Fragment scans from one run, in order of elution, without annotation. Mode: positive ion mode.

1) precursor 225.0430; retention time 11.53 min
59.1184	2
65.4625	2
69.1197	2
84.1530	2
128.5804	3
130.6266	2
201.6813	2
225.0429	100

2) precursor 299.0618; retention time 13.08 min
124.0780	7
281.0513	7
283.0303	13
286.6919	7
299.0618	100

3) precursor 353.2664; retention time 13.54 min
64.9778	4
80.9477	11
80.9519	11
90.9767	6
158.9635	7
353.2661	100

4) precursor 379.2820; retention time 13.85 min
61.8938	5
64.9272	4
64.9777	18
81.8700	5
174.9533	11
379.2821	100

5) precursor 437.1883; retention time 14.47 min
71.9142	3
90.9767	52
206.9222	4
301.2114	100
334.1627	4
392.4288	5
437.1921	42

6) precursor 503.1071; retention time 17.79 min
73.0471	19
91.0574	50
149.0448	36
167.0553	82
221.0848	8
239.0949	14
281.0517	10
283.0320	6
299.0616	100
342.9963	3
344.9763	26
359.0270	11
415.0374	12

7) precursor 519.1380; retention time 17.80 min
73.0470	16
91.0573	44
149.0448	24
167.0553	55
223.0637	4
225.0425	8
239.0948	9
281.0507	14
283.0305	12
299.0616	100
344.9760	18
359.0283	7
415.0375	5

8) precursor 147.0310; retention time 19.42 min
97.0076	5
122.0192	4
123.9643	14
124.0149	100
142.0254	13
147.0308	6

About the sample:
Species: Homo sapiens
Acquired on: Q Exactive
Material: NIST SRM 1950 reference serum
Method: in-source fragmentation 20 eV
Dataset: Benchmarking dataset - NIST 1950 Serum - Dilutions and in-source fragmentation experiments
